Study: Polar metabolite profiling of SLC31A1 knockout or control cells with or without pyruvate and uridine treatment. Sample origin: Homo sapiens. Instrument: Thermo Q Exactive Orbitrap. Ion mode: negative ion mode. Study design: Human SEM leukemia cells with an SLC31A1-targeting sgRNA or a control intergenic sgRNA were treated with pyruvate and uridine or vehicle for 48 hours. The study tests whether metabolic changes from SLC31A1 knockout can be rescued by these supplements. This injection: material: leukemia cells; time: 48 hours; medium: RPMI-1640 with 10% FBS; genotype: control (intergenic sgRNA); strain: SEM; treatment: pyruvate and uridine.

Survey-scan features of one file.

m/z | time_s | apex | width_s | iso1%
242.004 | 281 | 1.0e6 | 4 | -
306.843 | 283 | 1.4e6 | 24 | -
259.013 | 284 | 1.0e6 | 19 | -
235.977 | 286 | 1.4e6 | 9 | -
138.968 | 286 | 1.2e6 | 10 | -
292.964 | 286 | 9.6e5 | 12 | -
243.989 | 287 | 1.4e6 | 44 | -
230.995 | 287 | 1.5e6 | 7 | -
228.997 | 287 | 1.4e6 | 44 | -
80.965 | 287 | 1.0e6 | 6 | -
153.946 | 289 | 1.4e6 | 15 | -
257.930 | 290 | 1.3e6 | 7 | -
259.095 | 290 | 1.2e6 | 6 | -
263.973 | 290 | 8.8e5 | 4 | -
173.007 | 293 | 1.4e6 | 6 | -
201.997 | 293 | 1.3e6 | 12 | -
275.013 | 296 | 1.1e6 | 18 | -
228.008 | 296 | 1.4e6 | 7 | -
229.962 | 297 | 1.4e6 | 34 | -
302.015 | 297 | 1.2e6 | 28 | -
78.906 | 299 | 1.4e6 | 37 | -
345.002 | 299 | 9.3e5 | 4 | -
141.985 | 303 | 1.3e6 | 6 | -
263.973 | 306 | 6.5e5 | 12 | -
306.843 | 308 | 1.3e6 | 14 | -
395.758 | 308 | 1.2e6 | 7 | -
258.873 | 308 | 9.9e5 | 7 | -
259.013 | 309 | 1.1e6 | 16 | -
147.015 | 309 | 1.3e6 | 10 | -
168.046 | 311 | 1.5e6 | 6 | -
88.106 | 311 | 1.4e6 | 6 | -
286.971 | 311 | 1.4e6 | 5 | -
138.942 | 311 | 1.2e6 | 7 | -
302.015 | 312 | 1.2e6 | 15 | -
156.001 | 312 | 1.0e6 | 27 | -
278.998 | 312 | 8.0e5 | 6 | -
246.985 | 312 | 7.6e5 | 10 | -
270.042 | 314 | 1.1e6 | 9 | -
140.990 | 315 | 1.1e6 | 9 | -
246.023 | 315 | 8.1e5 | 16 | -
276.016 | 318 | 1.5e6 | 20 | -
200.983 | 318 | 1.4e6 | 7 | -
170.019 | 318 | 8.3e5 | 7 | -
150.002 | 320 | 1.4e6 | 16 | -
310.977 | 320 | 1.0e6 | 5 | -
141.985 | 321 | 9.3e5 | 12 | -
108.003 | 323 | 8.8e5 | 12 | -
154.048 | 324 | 8.6e5 | 25 | -
139.029 | 324 | 7.9e5 | 9 | -
395.925 | 325 | 7.8e5 | 10 | -
87.996 | 326 | 1.5e6 | 9 | -
202.987 | 327 | 1.2e6 | 18 | -
140.990 | 327 | 1.0e6 | 6 | -
286.971 | 327 | 5.2e5 | 7 | -
153.945 | 327 | 5.2e5 | 6 | -
395.914 | 328 | 1.2e6 | 33 | -
154.995 | 329 | 1.4e6 | 9 | -
257.938 | 329 | 1.3e6 | 19 | -
175.025 | 329 | 1.3e6 | 22 | -
207.982 | 329 | 9.7e5 | 6 | -
156.996 | 329 | 9.3e5 | 10 | -
305.979 | 329 | 9.1e5 | 6 | -
176.018 | 329 | 7.1e5 | 7 | -
184.023 | 330 | 1.2e6 | 25 | -
258.026 | 330 | 9.7e5 | 4 | -
396.175 | 330 | 5.6e5 | 7 | -
243.989 | 331 | 6.0e5 | 24 | -
87.996 | 334 | 1.2e6 | 12 | -
108.003 | 334 | 9.0e5 | 10 | -
277.009 | 334 | 5.9e5 | 8 | -
307.004 | 336 | 1.4e6 | 6 | -
205.974 | 336 | 1.2e6 | 21 | -
159.030 | 336 | 9.2e5 | 16 | -
235.977 | 336 | 8.8e5 | 7 | -
176.984 | 336 | 8.1e5 | 13 | -
594.979 | 337 | 5.3e5 | 22 | -
212.018 | 337 | 8.7e5 | 10 | -
255.233 | 339 | 7.7e5 | 71 | -
257.945 | 340 | 1.2e6 | 5 | -
138.023 | 340 | 6.2e5 | 7 | -
189.992 | 342 | 9.7e5 | 10 | -
112.987 | 342 | 9.3e5 | 15 | -
154.996 | 343 | 1.3e6 | 24 | -
88.107 | 343 | 6.8e5 | 7 | -
399.960 | 344 | 3.9e5 | 10 | -
87.997 | 345 | 1.3e6 | 9 | -
168.045 | 345 | 1.3e6 | 9 | -
141.019 | 345 | 1.2e6 | 22 | -
257.864 | 345 | 1.0e6 | 6 | -
189.979 | 345 | 7.9e5 | 6 | -
197.977 | 345 | 7.7e5 | 6 | -
179.996 | 345 | 7.3e5 | 29 | -
78.906 | 345 | 6.0e5 | 16 | -
76.748 | 345 | 5.0e5 | 10 | -
122.025 | 346 | 9.6e5 | 24 | -
126.968 | 346 | 8.8e5 | 12 | -
175.486 | 346 | 7.1e5 | 10 | -
156.001 | 346 | 6.2e5 | 15 | -
147.015 | 346 | 5.0e5 | 6 | -
261.061 | 346 | 4.7e5 | 11 | -
310.978 | 346 | 4.1e5 | 6 | -
222.982 | 348 | 1.2e6 | 15 | -
121.029 | 348 | 1.0e6 | 16 | -
149.998 | 348 | 4.8e5 | 6 | -
277.009 | 348 | 3.9e5 | 25 | -
85.029 | 349 | 1.3e6 | 27 | -
259.971 | 349 | 6.5e5 | 6 | -
415.010 | 349 | 4.5e5 | 17 | -
235.977 | 349 | 3.9e5 | 9 | -
586.993 | 350 | 1.1e6 | 38 | -
130.023 | 351 | 5.3e5 | 19 | -
396.175 | 351 | 3.2e5 | 6 | -
277.991 | 352 | 1.1e6 | 41 | -
150.002 | 352 | 7.0e5 | 21 | -
258.010 | 353 | 1.4e6 | 6 | -
587.996 | 353 | 3.2e5 | 21 | -
306.837 | 353 | 1.9e5 | 6 | -
145.014 | 354 | 1.4e6 | 28 | -
102.020 | 354 | 8.5e5 | 37 | -
75.009 | 354 | 4.1e5 | 7 | -
197.481 | 354 | 3.9e5 | 6 | -
152.985 | 355 | 8.5e5 | 7 | -
106.996 | 357 | 1.1e6 | 10 | -
394.745 | 357 | 7.0e5 | 10 | -
217.020 | 357 | 5.2e5 | 15 | -
228.951 | 357 | 4.4e5 | 10 | -
88.106 | 357 | 3.4e5 | 13 | -
395.048 | 358 | 9.0e5 | 13 | -
338.958 | 358 | 6.2e5 | 27 | -
379.978 | 358 | 2.0e5 | 7 | -
257.874 | 358 | 8.7e5 | 10 | -
292.965 | 358 | 7.1e5 | 27 | -
760.969 | 358 | 4.5e5 | 6 | -
105.019 | 358 | 4.3e5 | 16 | -
123.009 | 358 | 3.9e5 | 9 | -
618.959 | 358 | 3.3e5 | 10 | -
283.264 | 358 | 2.7e5 | 6 | -
394.896 | 359 | 1.3e6 | 4 | -
395.015 | 360 | 3.8e5 | 6 | -
174.002 | 361 | 4.6e5 | 9 | -
186.957 | 361 | 4.0e5 | 7 | -
335.016 | 361 | 2.6e5 | 7 | -
257.960 | 362 | 1.0e6 | 6 | -
212.018 | 362 | 3.4e5 | 7 | -
429.936 | 362 | 3.0e5 | 9 | -
94.996 | 364 | 7.6e5 | 16 | -
153.946 | 364 | 3.6e5 | 18 | -
395.184 | 365 | 8.7e5 | 6 | -
394.758 | 365 | 1.5e6 | 15 | -
152.985 | 365 | 6.6e5 | 6 | -
80.965 | 365 | 2.9e5 | 6 | -
234.985 | 365 | 2.7e5 | 7 | -
261.974 | 367 | 5.4e5 | 9 | -
222.982 | 367 | 5.1e5 | 10 | -
205.974 | 367 | 3.3e5 | 7 | -
399.962 | 367 | 2.8e5 | 4 | -
258.004 | 368 | 9.5e5 | 12 | -
395.169 | 368 | 1.1e6 | 7 | -
87.996 | 368 | 8.5e5 | 7 | -
795.941 | 368 | 3.9e5 | 6 | -
88.107 | 368 | 3.3e5 | 7 | -
105.019 | 368 | 3.2e5 | 6 | -
123.056 | 368 | 3.0e5 | 7 | -
395.759 | 368 | 2.6e5 | 7 | -
258.018 | 369 | 4.7e5 | 21 | -
106.996 | 370 | 8.8e5 | 7 | -
244.007 | 370 | 2.8e5 | 11 | -
118.030 | 370 | 2.4e5 | 6 | -
174.013 | 371 | 3.9e5 | 9 | -
136.040 | 371 | 3.3e5 | 7 | -
76.748 | 371 | 2.7e5 | 9 | -
234.970 | 371 | 2.7e5 | 9 | -
391.034 | 372 | 7.2e5 | 11 | -
394.763 | 373 | 1.2e6 | 7 | -
139.023 | 373 | 1.1e6 | 28 | -
759.974 | 373 | 7.1e5 | 37 | -
154.003 | 373 | 6.8e5 | 12 | -
153.988 | 373 | 6.0e5 | 25 | -
139.985 | 373 | 4.6e5 | 18 | -
88.106 | 373 | 4.1e5 | 18 | -
306.843 | 373 | 3.2e5 | 17 | -
258.010 | 374 | 1.2e6 | 24 | -
395.048 | 374 | 7.4e5 | 6 | -
152.985 | 374 | 1.0e6 | 9 | -
94.996 | 374 | 8.9e5 | 13 | -
200.013 | 374 | 4.1e5 | 7 | -
75.009 | 374 | 3.1e5 | 7 | -
154.996 | 376 | 8.7e5 | 22 | -
164.018 | 376 | 6.4e5 | 9 | -
214.995 | 376 | 4.8e5 | 12 | -
189.992 | 376 | 4.0e5 | 19 | -
310.977 | 376 | 2.8e5 | 6 | -
87.996 | 377 | 1.0e6 | 10 | -
201.021 | 377 | 5.3e5 | 13 | -
88.107 | 377 | 4.2e5 | 16 | -
78.906 | 377 | 2.8e5 | 15 | -
258.004 | 378 | 6.6e5 | 4 | -
153.992 | 379 | 1.5e6 | 7 | -
246.023 | 379 | 9.4e5 | 6 | -
257.868 | 379 | 6.5e5 | 4 | -
214.987 | 379 | 4.8e5 | 12 | -
352.981 | 379 | 4.3e5 | 19 | -
202.987 | 379 | 4.0e5 | 18 | -
335.016 | 379 | 2.4e5 | 6 | -
257.960 | 380 | 1.3e6 | 13 | -
394.883 | 380 | 7.5e5 | 7 | -
396.909 | 380 | 3.9e5 | 6 | -
258.000 | 380 | 1.2e6 | 10 | -
134.007 | 380 | 5.1e5 | 12 | -
156.001 | 380 | 5.1e5 | 19 | -
124.987 | 380 | 4.2e5 | 7 | -
154.048 | 380 | 3.9e5 | 27 | -
394.762 | 382 | 1.3e6 | 6 | -
106.996 | 382 | 9.3e5 | 9 | -
229.959 | 382 | 8.8e5 | 7 | -
108.003 | 382 | 5.5e5 | 6 | -
257.873 | 383 | 9.0e5 | 10 | -
261.974 | 383 | 4.8e5 | 6 | -
153.946 | 383 | 3.2e5 | 6 | -
152.985 | 385 | 7.5e5 | 28 | -
230.995 | 385 | 3.3e5 | 7 | -
594.978 | 385 | 3.0e5 | 19 | -
248.973 | 385 | 2.3e5 | 9 | -
378.969 | 385 | 2.3e5 | 4 | -
394.880 | 386 | 9.5e5 | 4 | -
394.743 | 386 | 6.5e5 | 7 | -
307.129 | 386 | 3.0e5 | 21 | -
258.093 | 386 | 7.6e5 | 6 | -
396.177 | 386 | 2.8e5 | 12 | -
335.016 | 388 | 3.3e5 | 4 | -
399.960 | 388 | 2.9e5 | 16 | -
90.028 | 389 | 2.6e5 | 22 | -
87.997 | 391 | 6.8e5 | 12 | -
760.969 | 391 | 4.4e5 | 9 | -
395.036 | 392 | 1.1e6 | 6 | -
106.996 | 392 | 4.6e5 | 4 | -
813.925 | 392 | 4.0e5 | 9 | -
391.034 | 392 | 3.5e5 | 12 | -
379.978 | 392 | 2.5e5 | 45 | -
306.843 | 392 | 1.9e5 | 16 | -
257.867 | 392 | 1.4e5 | 7 | -
396.011 | 393 | 3.0e5 | 6 | -
154.996 | 394 | 6.2e5 | 15 | -
261.061 | 394 | 1.8e5 | 5 | -
123.009 | 395 | 3.1e5 | 51 | -
157.123 | 395 | 3.0e5 | 7 | -
88.107 | 395 | 2.2e5 | 12 | -
275.972 | 395 | 2.1e5 | 15 | -
625.952 | 396 | 2.3e5 | 14 | -
108.003 | 397 | 4.2e5 | 9 | -
277.009 | 397 | 3.5e5 | 13 | -
395.051 | 398 | 5.7e5 | 18 | -
106.996 | 398 | 4.6e5 | 6 | -
316.040 | 398 | 2.3e5 | 14 | -
394.746 | 399 | 4.3e5 | 13 | -
283.264 | 399 | 3.1e5 | 24 | -
394.896 | 401 | 9.7e5 | 18 | -
584.977 | 401 | 3.5e5 | 17 | -
394.883 | 401 | 3.2e5 | 10 | -
568.983 | 401 | 1.5e5 | 18 | -
154.963 | 401 | 6.0e5 | 12 | -
168.984 | 401 | 2.6e5 | 10 | -
588.991 | 401 | 1.7e5 | 7 | -
307.014 | 402 | 2.1e5 | 9 | -
161.036 | 402 | 2.2e5 | 10 | -
378.970 | 402 | 1.9e5 | 8 | -
395.187 | 404 | 5.2e5 | 18 | -
813.927 | 404 | 5.5e5 | 13 | -
106.996 | 404 | 3.4e5 | 7 | -
258.094 | 405 | 1.5e5 | 7 | -
409.045 | 405 | 9.8e4 | 3 | -
99.009 | 407 | 1.3e6 | 6 | -
759.974 | 407 | 7.1e5 | 31 | 60
122.025 | 407 | 6.1e5 | 67 | -
164.989 | 407 | 1.7e5 | 9 | -
156.996 | 407 | 1.6e5 | 12 | -
256.237 | 407 | 1.4e5 | 6 | -
363.997 | 408 | 1.2e6 | 37 | -
812.924 | 408 | 1.5e6 | 28 | -
245.015 | 408 | 1.4e6 | 27 | -
217.020 | 408 | 6.5e5 | 27 | -
372.957 | 408 | 5.0e5 | 3 | -
154.996 | 408 | 4.1e5 | 6 | -
814.922 | 408 | 3.5e5 | 15 | -
141.017 | 408 | 3.2e5 | 4 | -
834.905 | 408 | 3.1e5 | 6 | -
108.003 | 408 | 2.3e5 | 12 | -
476.955 | 408 | 1.0e5 | 4 | -
394.764 | 411 | 1.8e5 | 9 | -
537.008 | 411 | 1.3e5 | 9 | -
355.052 | 411 | 8.9e5 | 6 | 11
201.026 | 411 | 4.2e5 | 19 | -
337.041 | 411 | 3.2e5 | 6 | -
137.105 | 411 | 1.9e5 | 30 | -
335.043 | 411 | 1.3e5 | 10 | -
527.024 | 411 | 1.1e5 | 3 | -
327.057 | 411 | 1.1e5 | 3 | -
365.036 | 413 | 5.0e5 | 9 | 28
320.063 | 413 | 1.6e5 | 18 | -
164.028 | 413 | 1.5e5 | 6 | -
761.971 | 413 | 1.3e5 | 7 | -
270.101 | 413 | 7.9e4 | 6 | -
247.063 | 414 | 1.1e6 | 5 | -
291.053 | 414 | 7.8e5 | 3 | -
287.041 | 414 | 6.7e5 | 23 | 13
247.027 | 414 | 3.9e5 | 4 | -
246.067 | 414 | 2.7e5 | 5 | -
382.965 | 414 | 2.2e5 | 20 | -
313.056 | 414 | 2.1e5 | 7 | -
290.057 | 414 | 1.8e5 | 4 | -
301.056 | 414 | 1.6e5 | 12 | -
669.047 | 414 | 1.1e5 | 6 | -
368.983 | 414 | 1.0e5 | 12 | -
340.991 | 414 | 9.4e4 | 9 | -
657.038 | 414 | 7.3e4 | 6 | -
305.069 | 414 | 6.9e4 | 6 | -
333.047 | 414 | 1.4e6 | 9 | 12
335.062 | 414 | 1.3e6 | 18 | -
163.061 | 414 | 1.2e6 | 13 | -
249.062 | 414 | 1.0e6 | 25 | 11
275.041 | 414 | 8.5e5 | 23 | 16
207.051 | 414 | 8.2e5 | 19 | -
151.051 | 414 | 7.0e5 | 19 | -
187.025 | 414 | 6.0e5 | 57 | -
169.014 | 414 | 3.7e5 | 22 | -
286.920 | 414 | 3.1e5 | 67 | -
235.046 | 414 | 3.0e5 | 18 | -
291.008 | 414 | 2.7e5 | 15 | -
169.062 | 414 | 2.3e5 | 21 | -
271.057 | 414 | 2.3e5 | 4 | -
439.046 | 414 | 2.2e5 | 5 | -
307.067 | 414 | 2.0e5 | 17 | -
782.950 | 414 | 1.8e5 | 7 | -
251.077 | 414 | 1.5e5 | 28 | -
728.994 | 414 | 1.5e5 | 6 | -
303.072 | 414 | 1.4e5 | 37 | -
291.072 | 414 | 1.4e5 | 17 | -
280.104 | 414 | 1.3e5 | 18 | -
144.002 | 414 | 1.2e5 | 7 | -
134.049 | 414 | 1.2e5 | 12 | -
261.042 | 414 | 1.2e5 | 4 | -
189.004 | 414 | 1.2e5 | 9 | -
115.040 | 414 | 1.1e5 | 13 | -
639.074 | 414 | 9.3e4 | 4 | -
357.047 | 414 | 8.1e4 | 7 | -
389.053 | 414 | 7.4e4 | 6 | -
237.062 | 416 | 3.2e5 | 8 | -
394.924 | 416 | 1.9e5 | 4 | -
588.991 | 416 | 7.4e4 | 12 | -
142.015 | 416 | 1.4e6 | 7 | -
161.009 | 416 | 1.3e6 | 21 | -
153.067 | 416 | 1.1e6 | 16 | -
120.999 | 416 | 1.1e6 | 19 | -
165.996 | 416 | 1.1e6 | 16 | -
363.038 | 416 | 8.1e5 | 9 | 12
159.011 | 416 | 7.9e5 | 6 | -
116.035 | 416 | 5.1e5 | 22 | -
202.040 | 416 | 4.8e5 | 6 | -
377.073 | 416 | 3.9e5 | 14 | 23
378.988 | 416 | 3.5e5 | 12 | -
135.056 | 416 | 3.3e5 | 54 | -
289.056 | 416 | 3.0e5 | 19 | -
109.041 | 416 | 3.0e5 | 27 | -
133.014 | 416 | 2.8e5 | 16 | -
593.959 | 416 | 2.8e5 | 13 | -
315.036 | 416 | 2.7e5 | 18 | -
417.069 | 416 | 2.6e5 | 18 | 24
256.046 | 416 | 2.4e5 | 9 | -
381.990 | 416 | 2.3e5 | 24 | -
126.905 | 416 | 2.2e5 | 24 | -
185.009 | 416 | 2.2e5 | 7 | -
139.999 | 416 | 2.2e5 | 16 | -
289.037 | 416 | 2.0e5 | 6 | -
518.963 | 416 | 2.0e5 | 15 | -
353.036 | 416 | 2.0e5 | 17 | -
174.041 | 416 | 2.0e5 | 22 | -
201.982 | 416 | 1.9e5 | 30 | -
587.996 | 416 | 1.8e5 | 7 | -
103.040 | 416 | 1.8e5 | 13 | -
362.042 | 416 | 1.8e5 | 10 | -
288.975 | 416 | 1.8e5 | 5 | -
77.013 | 416 | 1.7e5 | 19 | -
302.052 | 416 | 1.7e5 | 15 | -
151.026 | 416 | 1.5e5 | 10 | -
386.973 | 416 | 1.5e5 | 11 | -
157.014 | 416 | 1.5e5 | 48 | -
175.013 | 416 | 1.5e5 | 6 | -
220.083 | 416 | 1.5e5 | 9 | -
258.062 | 416 | 1.4e5 | 24 | -
381.970 | 416 | 1.3e5 | 13 | -
313.105 | 416 | 1.3e5 | 13 | -
407.063 | 416 | 1.2e5 | 9 | -
315.072 | 416 | 1.1e5 | 18 | -
475.054 | 416 | 1.1e5 | 6 | -
377.053 | 416 | 1.1e5 | 13 | -
375.057 | 416 | 1.1e5 | 6 | -
477.069 | 416 | 1.1e5 | 18 | -
523.074 | 416 | 1.0e5 | 10 | -
435.058 | 416 | 1.0e5 | 6 | -
91.249 | 416 | 1.0e5 | 10 | -
